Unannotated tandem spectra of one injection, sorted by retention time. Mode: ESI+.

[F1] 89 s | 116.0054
mz;I
70.0658;363
74.9761;14
76.9989;263
79.0218;85
86.0041;999
92.0043;10
95.0093;307
99.9901;10
107.0003;102
107.9900;23
108.9952;35
110.9965;11
116.0055;324

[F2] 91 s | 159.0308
mz;I
79.0218;999
81.0176;893
86.0041;171
87.0020;123
88.0006;84
95.0093;87
107.0003;152
107.9981;243
108.9965;129
116.0056;559
117.0032;982
118.0018;450
125.0107;70
126.0086;106

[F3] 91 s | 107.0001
mz;I
74.9759;14
76.9988;299
77.9885;11
79.0218;85
86.0041;999
92.0040;15
95.0093;275
107.0003;14

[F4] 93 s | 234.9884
mz;I
76.9286;87
78.9244;75
141.9514;45
154.9778;67
156.9749;616
159.9621;72
172.9524;56
172.9884;95
174.9490;98
174.9863;999
190.9628;51
192.9588;121
216.9781;399
234.9888;447

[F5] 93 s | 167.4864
mz;I
78.0139;30
79.0217;30
90.0057;14
99.0114;118
100.0011;24
108.0167;999
129.0128;85
134.9196;14
134.9559;12
138.0180;302
142.0142;27
150.9509;27
152.9301;11

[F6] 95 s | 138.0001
mz;I
86.0041;25
90.0058;11
99.0115;63
100.0013;48
101.0056;51
108.0168;999
108.9952;12
116.0054;22
117.0032;25
117.0218;11
131.0071;27

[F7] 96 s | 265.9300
mz;I
78.0140;160
79.0218;102
127.0728;999
128.0567;108
128.0694;201
128.0763;377
139.0727;699
140.0678;76
140.0777;334
172.8933;107
187.9167;77
188.9246;107
203.9305;79
205.9273;391

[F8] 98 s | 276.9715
mz;I
77.0090;46
119.0010;38
137.0118;843
139.0728;43
155.0223;491
197.0152;999
197.0636;17
215.0256;357
216.9673;533
217.0251;38
234.9787;543
235.0345;25
239.9836;29
276.9716;332

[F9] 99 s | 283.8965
mz;I
78.0140;872
80.0099;54
136.0619;100
152.0572;18
168.9173;12
170.9141;15
186.9279;39
188.9245;31
205.8829;69
221.8966;70
223.8936;999
246.9093;36
283.8968;216

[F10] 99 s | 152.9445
mz;I
72.9378;61
74.9316;648
78.0140;35
79.0219;999
90.9482;58
108.9586;41
109.0103;43
115.9815;30
120.9406;34
122.9420;41
123.0085;61
138.9511;43
141.0161;67
150.9511;296

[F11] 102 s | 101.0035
mz;I
72.0687;15
84.0815;54
101.0037;999

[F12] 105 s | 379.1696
mz;I
86.0608;11
97.0512;15
127.0730;74
139.0727;999
140.0705;33
154.0863;13
171.0988;359
195.0995;12
210.0792;136
241.1041;79
242.0849;16
242.1085;93
253.1037;24
254.1102;49

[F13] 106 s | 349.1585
mz;I
85.0291;15
127.0729;57
139.0727;254
140.0458;27
151.0732;27
153.0883;19
165.0876;36
185.0667;19
193.0837;25
200.0663;28
211.0938;999
217.0929;15
223.0937;544
349.1594;80

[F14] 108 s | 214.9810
mz;I
70.0659;24
121.9436;11
136.9668;25
139.9544;100
154.9779;820
157.9650;120
172.9885;999
177.9938;20
196.0045;24
214.9811;105

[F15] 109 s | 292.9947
mz;I
134.9788;20
136.9666;37
139.9543;32
152.9893;38
154.9778;781
157.9650;48
172.9884;999
177.9936;17
196.0042;18
214.9812;742
232.9460;37
232.9918;641
250.9567;20
256.0078;37

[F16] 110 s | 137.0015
mz;I
73.0290;22
76.9988;293
79.0217;77
86.0040;868
95.0092;164
97.9945;32
99.9899;20
107.0002;428
107.9898;33
108.9950;69
110.9963;26
116.0053;999
120.0015;99
125.0104;17

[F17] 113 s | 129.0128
mz;I
79.0216;14
90.0058;12
90.9958;14
92.9935;14
99.0115;156
100.0011;94
101.0054;86
108.0166;999
112.0128;34
120.0251;11

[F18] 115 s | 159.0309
mz;I
79.0219;400
81.0176;355
85.0289;158
86.0042;126
95.0093;72
107.0003;225
107.9981;128
108.9966;66
116.0056;999
117.0032;617
118.0018;316
125.0107;160
126.0087;113
159.0281;44

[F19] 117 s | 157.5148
mz;I
76.9988;43
79.0218;572
80.0253;14
86.0041;195
86.0607;39
95.0093;92
97.9950;22
98.0605;22
107.0003;161
107.9899;15
108.9952;22
116.0055;999
125.0107;142
140.0706;23

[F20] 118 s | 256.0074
mz;I
78.0140;63
97.0286;42
139.9545;41
154.9779;614
157.9648;68
158.9536;64
160.9515;79
172.9885;999
195.9200;56
196.0939;42
214.9812;414
218.9571;40
220.9548;69
232.9918;463

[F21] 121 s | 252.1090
mz;I
78.0141;143
85.0513;36
110.0603;36
111.0445;51
127.0728;999
139.0728;343
142.9226;43
158.9536;361
193.9226;137
194.0419;109
195.0769;32
195.1127;36
218.9568;294
236.1253;174

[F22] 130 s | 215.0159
mz;I
136.9667;24
139.9543;86
154.9778;771
157.9649;116
172.9884;999
177.9937;25
196.0042;30
215.0153;63

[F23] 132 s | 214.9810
mz;I
136.9666;25
139.9544;88
154.9779;802
157.9650;120
172.9885;999
177.9935;26
196.0042;25
214.9815;107

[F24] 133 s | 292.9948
mz;I
136.9668;39
137.0119;28
139.9543;34
154.9778;781
155.0219;16
157.9649;45
172.9884;999
177.9937;15
195.0540;10
196.0039;20
205.0378;13
214.9811;757
232.9917;676
256.0072;39

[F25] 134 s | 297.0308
mz;I
137.0118;467
155.0223;252
156.9746;106
158.9718;140
174.9854;124
176.9823;165
191.0222;379
193.0385;111
209.0329;72
218.9749;141
219.0172;218
236.9893;148
237.0277;999
255.0383;186

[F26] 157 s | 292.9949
mz;I
127.0727;51
136.9675;21
137.0118;26
139.9547;37
152.9899;33
154.9779;774
157.9651;44
172.9885;999
214.9813;669
232.9469;23
232.9918;673
233.0811;33
250.9561;17
256.0075;45

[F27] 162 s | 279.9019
mz;I
71.9300;27
72.9376;31
90.9480;56
108.9587;31
125.9612;38
127.0727;53
165.9919;28
173.0522;44
191.9716;36
202.0498;60
217.8838;242
219.0569;465
220.0605;999
235.8939;52

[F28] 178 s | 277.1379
mz;I
97.0516;17
127.0729;391
138.0551;16
139.0727;999
146.0810;16
151.0727;219
277.1380;477

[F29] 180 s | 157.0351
mz;I
70.0659;291
79.0219;145
97.0766;26
98.0605;24
111.0919;16
115.0869;999
139.0866;37

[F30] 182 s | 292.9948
mz;I
127.0732;38
134.9792;18
136.9675;24
139.0725;19
139.9547;29
152.9896;44
154.9780;657
157.9647;60
172.9886;999
214.9813;676
232.9462;28
232.9918;655
250.9563;29
256.0088;33

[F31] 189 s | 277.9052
mz;I
85.0513;11
97.0512;23
127.0728;567
128.0694;90
128.0764;203
139.0727;999
140.0679;127
140.0778;524
151.0727;211
152.0775;183
215.8865;74
233.8977;13

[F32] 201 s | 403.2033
mz;I
97.0515;14
127.0728;555
139.0727;999
151.0726;116
265.1386;25
277.1382;77

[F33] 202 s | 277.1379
mz;I
97.0513;21
127.0728;454
139.0726;999
151.0726;267
277.1379;618

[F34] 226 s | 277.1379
mz;I
97.0513;18
127.0728;455
139.0726;999
151.0726;265
277.1379;557

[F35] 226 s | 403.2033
mz;I
97.0513;14
127.0728;571
139.0727;999
151.0727;109
265.1382;25
277.1380;75

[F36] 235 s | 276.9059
mz;I
97.0514;20
120.8785;15
127.0728;449
139.0726;999
151.0726;254
216.9025;11
234.9134;16

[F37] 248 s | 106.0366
mz;I
72.0035;10
73.0069;23
73.0113;60
74.0107;37
74.0147;169
88.0302;19
89.0383;999
90.0140;162
91.0135;53
91.0176;413

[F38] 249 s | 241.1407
mz;I
84.9603;569
85.0513;65
99.0559;38
102.9707;163
120.9809;134
123.0674;45
127.0728;259
162.9738;105
165.0886;116
180.9842;668
183.0990;999
198.9946;108
204.0013;34
241.1403;366

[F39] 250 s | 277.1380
mz;I
97.0513;22
120.8785;43
127.0728;416
139.0726;999
151.0726;231
216.9029;26
234.9133;40
277.1380;458

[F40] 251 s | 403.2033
mz;I
97.0512;16
127.0728;567
139.0727;999
151.0727;126
265.1372;23
277.1382;76

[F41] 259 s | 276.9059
mz;I
97.0513;26
120.8785;106
127.0728;395
139.0727;999
151.0727;223
216.9029;59
216.9380;10
234.9132;106

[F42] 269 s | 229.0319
mz;I
70.0658;999
126.9170;17
147.9055;16
165.1800;17
183.0918;72
187.1883;25
229.0317;278

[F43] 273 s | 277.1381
mz;I
97.0512;17
118.8807;18
120.8786;145
127.0729;406
139.0727;999
151.0728;218
216.9028;83
216.9379;14
234.9134;129
277.1381;326

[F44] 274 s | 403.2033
mz;I
97.0515;13
127.0729;549
139.0727;999
151.0727;125
265.1375;27
277.1387;69

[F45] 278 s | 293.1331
mz;I
97.0515;37
118.8807;197
127.0729;628
139.0728;999
154.9782;57
155.0675;162
167.0681;48
172.9886;112
214.9051;222
214.9812;71
227.1036;29
232.9154;307
232.9921;55
274.9079;55

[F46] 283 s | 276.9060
mz;I
97.0512;18
118.8808;17
120.8787;198
127.0729;375
139.0728;999
151.0728;205
198.8921;13
216.9031;117
216.9380;16
234.9133;190
234.9357;12

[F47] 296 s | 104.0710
mz;I
86.0325;109
86.0606;144
92.0505;66
97.0082;286
104.0711;999

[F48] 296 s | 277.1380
mz;I
85.0292;13
85.0516;12
97.0512;29
118.8807;20
120.8786;181
127.0729;390
139.0728;999
151.0728;188
216.9030;112
216.9370;13
234.9134;160
277.1383;208

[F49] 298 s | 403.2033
mz;I
85.0515;11
97.0514;15
127.0729;574
139.0728;999
151.0728;113
265.1382;22
277.1378;71

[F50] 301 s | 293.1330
mz;I
85.0515;19
97.0513;46
118.8806;77
127.0729;525
139.0728;999
154.9784;31
155.0676;163
167.0675;45
172.9888;37
214.9050;62
214.9815;35
232.9156;120
232.9919;27
233.0813;15

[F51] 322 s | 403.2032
mz;I
97.0509;12
127.0729;570
139.0728;999
151.0728;103
265.1377;30
277.1377;64

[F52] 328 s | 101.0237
mz;I
73.0291;999
83.0497;33
91.0395;66
101.0238;207

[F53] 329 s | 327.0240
mz;I
134.9787;33
145.0182;24
146.9969;55
152.9901;75
170.9963;54
174.9920;130
189.0072;890
193.0018;124
197.1294;26
207.0177;999
225.0288;29
249.0104;750
267.0208;232
290.0357;26

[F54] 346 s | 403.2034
mz;I
97.0511;12
127.0729;623
139.0727;999
151.0728;120
265.1375;20
277.1383;78

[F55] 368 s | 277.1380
mz;I
84.0449;11
97.0513;18
120.8788;110
126.0547;23
127.0729;361
138.0553;58
139.0728;999
145.0694;14
151.0727;201
169.0700;21
187.0798;20
216.9030;48
234.9136;122
277.1385;128

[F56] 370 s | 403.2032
mz;I
85.0514;11
97.0517;17
127.0728;579
139.0727;999
151.0727;113
265.1375;16
277.1378;91

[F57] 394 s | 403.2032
mz;I
85.0515;20
86.0968;14
97.0509;22
127.0728;583
139.0727;999
151.0724;132
265.1385;25
277.1388;77
401.1229;12

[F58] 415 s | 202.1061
mz;I
72.0452;39
85.0516;150
96.0452;62
97.0514;34
112.0398;41
114.0556;49
124.0401;40
127.0729;999
139.0728;737
142.0497;87
142.0872;41
151.0726;120
184.0979;49
202.1082;55

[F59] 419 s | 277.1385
mz;I
97.0514;24
120.8786;66
127.0729;224
139.0727;999
151.0728;139
161.0126;14
195.8884;10
216.9026;34
234.9137;55
277.1385;104

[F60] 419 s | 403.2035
mz;I
82.0343;11
95.9536;12
126.9307;12
127.0729;504
139.0727;999
151.0727;106
265.1380;32
277.1383;68

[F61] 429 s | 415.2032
mz;I
97.0514;15
127.0728;267
139.0727;999
151.0727;288
277.1380;227
289.1382;131
415.2031;45

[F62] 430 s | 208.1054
mz;I
84.0562;28
85.0514;27
97.0514;53
105.0703;12
107.0494;27
110.0466;14
119.0856;14
127.0728;461
139.0727;999
149.0598;105
151.0727;401
184.9561;11

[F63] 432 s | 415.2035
mz;I
97.0512;11
127.0728;290
128.0695;30
128.0764;54
139.0727;999
140.0680;57
140.0779;236
151.0727;232
152.0777;79
277.1381;148
278.1411;251
289.1379;41
290.1420;87

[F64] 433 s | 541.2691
mz;I
97.0512;11
127.0729;398
139.0727;999
140.0706;13
151.0728;150
265.1378;62
277.1380;219
289.1379;88

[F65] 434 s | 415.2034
mz;I
97.0514;12
127.0728;363
128.0694;32
128.0763;66
139.0727;999
140.0679;58
140.0778;246
151.0726;276
152.0759;102
277.1379;212
278.1400;360
289.1378;47
290.1400;115

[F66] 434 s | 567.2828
mz;I
84.0814;189
85.0653;35
126.0553;25
128.1071;44
139.0723;22
140.0704;27
166.1592;29
169.0964;35
184.1697;999
227.1396;44
285.1809;52
385.2687;48
485.3585;998
487.3649;32

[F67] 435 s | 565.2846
mz;I
84.0814;171
85.0653;31
139.0727;73
151.0720;36
163.7937;24
184.1697;935
235.0943;25
271.3365;32
285.1815;38
289.1393;26
361.6561;24
385.2698;46
485.3585;999

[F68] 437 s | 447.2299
mz;I
72.0815;22
127.0729;422
139.0728;999
140.0708;35
151.0728;465
154.0862;55
163.0726;26
171.0989;82
183.0990;144
185.1289;39
195.0984;44
277.1380;110
289.1379;106
321.1641;30

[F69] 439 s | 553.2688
mz;I
127.0729;240
139.0727;999
151.0727;330
277.1381;295
289.1380;250
301.1373;34
415.2032;76
427.2037;44

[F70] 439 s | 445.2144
mz;I
70.0659;73
127.0730;239
139.0728;999
140.0704;99
151.0728;253
152.0679;81
154.0862;57
169.0823;40
169.0954;105
181.0952;46
277.1383;216
289.1391;114
307.1507;62
319.1487;56

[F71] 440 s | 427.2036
mz;I
70.0660;20
127.0729;165
139.0728;999
140.0710;59
151.0727;508
163.0730;22
214.0016;15
230.1224;16
240.0807;16
277.1386;134
285.0329;15
289.1378;194
301.1389;63
427.2012;73

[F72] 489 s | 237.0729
mz;I
91.0548;27
105.0373;49
118.0324;999
131.0856;25
136.0758;268
153.0409;45
160.0758;29
177.0542;33
177.0904;31
178.0863;152
195.0637;31
195.1130;96
219.1142;34
237.0729;127

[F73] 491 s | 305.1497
mz;I
70.0659;44
81.0705;62
84.0813;54
98.0605;999
120.0577;53
120.0810;66
123.1172;65
127.0727;56
139.0732;49
202.1072;53
216.0892;75
245.1286;346
259.1450;71
305.1523;510

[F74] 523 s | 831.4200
mz;I
76.9161;26
81.0709;38
84.0817;42
185.9168;25
190.0958;77
262.1526;485
272.1366;51
290.1484;56
375.2367;310
452.2353;32
479.1713;124
696.5622;28
831.4188;999

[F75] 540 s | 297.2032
mz;I
81.0705;45
109.0652;46
127.0728;131
136.0395;50
139.0727;399
193.0838;36
209.1145;35
226.0168;605
237.0326;210
251.0485;44
251.1978;999
279.0441;73
279.1576;87
297.2035;753

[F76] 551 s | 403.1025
mz;I
85.0291;29
86.0971;29
123.0419;96
127.0728;74
137.0577;44
139.0728;146
151.0731;31
153.0186;31
183.0634;39
197.0783;57
215.0704;34
255.1202;135
271.0602;999
329.1576;38

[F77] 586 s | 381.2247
mz;I
81.0705;158
93.0705;99
95.0860;158
105.0702;133
107.0859;123
109.1019;100
127.1121;114
133.1017;165
207.0644;92
209.0788;142
222.1257;141
268.1142;86
321.1675;101
381.2241;999

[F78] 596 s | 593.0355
mz;I
185.0706;79
213.0659;301
214.0693;227
270.9711;106
279.9285;90
296.9328;253
297.9396;999
298.9428;553
419.0088;174
448.0119;245
449.0189;106
481.0091;240
491.9881;170
492.9909;977

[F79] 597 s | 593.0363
mz;I
185.0715;93
213.0661;288
214.0695;234
279.9283;99
296.9326;225
297.9397;999
298.9427;485
419.0085;191
448.0115;251
449.0197;91
480.0060;80
481.0089;278
491.9877;122
492.9909;885

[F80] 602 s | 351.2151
mz;I
79.0549;44
81.0705;73
91.0548;51
93.0704;63
95.0860;71
105.0704;96
107.0861;56
109.1016;51
119.0859;46
120.0811;66
133.1013;49
291.1577;67
333.2052;49
351.2153;999

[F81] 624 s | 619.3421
mz;I
79.0551;20
81.0707;20
93.0706;22
95.0859;19
107.0861;23
123.0428;19
127.0736;26
135.0809;28
151.0736;24
287.1251;247
361.1624;246
419.2038;592
473.2500;52
619.3451;999

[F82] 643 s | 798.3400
mz;I
93.0705;12
366.1670;10
409.1622;576
410.1657;967
411.1682;999
412.1710;521

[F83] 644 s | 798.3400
mz;I
95.0494;16
167.9487;14
285.8498;19
343.7699;15
409.1624;535
410.1657;999
411.1682;943
412.1713;496
562.1196;21
743.8660;20

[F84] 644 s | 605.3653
mz;I
151.0730;28
223.1306;10
303.1563;22
317.1720;14
319.1882;10
345.1672;8
346.1716;9
347.1828;525
375.2166;9
405.2247;541
423.2344;10
459.2715;68
477.2816;19
605.3659;999

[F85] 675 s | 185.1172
mz;I
81.0705;186
83.0860;192
93.0704;275
97.1016;195
107.0858;225
109.0650;188
111.0807;208
120.9650;203
121.1014;520
125.0962;504
139.1118;999
143.0857;174
157.1015;178
167.0856;358

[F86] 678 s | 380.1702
mz;I
88.0398;705
93.0704;999
95.0860;651
123.0807;466
135.0805;432
179.0703;255
200.0916;308
202.1072;244
216.1230;643
218.1175;951
236.1278;270
286.0920;268
362.1594;261
380.1690;500

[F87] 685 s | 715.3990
mz;I
95.0865;30
107.0862;27
117.0916;35
182.0818;40
237.1097;125
457.2547;38
501.2451;46
515.2592;132
533.2712;699
627.3528;40
645.3640;42
683.3784;85
697.3916;34
715.4048;999

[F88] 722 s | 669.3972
mz;I
81.0707;34
93.0708;33
105.0705;29
107.0863;63
119.0862;46
121.0654;30
135.0806;48
187.1127;31
273.1476;47
487.2677;109
488.2708;278
489.2740;504
515.2984;999
601.3651;61

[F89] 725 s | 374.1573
mz;I
81.0704;54
86.0968;25
91.0546;29
93.0703;23
95.0861;46
97.0652;28
105.0703;47
107.0857;29
109.1013;40
119.0853;28
252.0820;25
296.0740;999
333.2021;59
374.1570;732

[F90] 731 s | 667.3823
mz;I
161.0589;14
205.1219;19
249.1114;22
259.1303;110
339.1947;26
369.2043;15
371.2188;57
413.1916;13
441.2618;27
453.2263;19
485.2511;999
596.3307;14
597.3394;89
667.3779;768

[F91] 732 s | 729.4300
mz;I
93.0706;22
107.0863;36
184.0738;26
217.1205;19
440.2878;23
501.2832;222
502.2857;520
503.2887;88
504.2906;108
667.4174;41
668.4210;609
685.4464;352
711.4189;24
729.4365;999

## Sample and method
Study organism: Streptomyces
Acquired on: Q Exactive
Extract: methanol
Data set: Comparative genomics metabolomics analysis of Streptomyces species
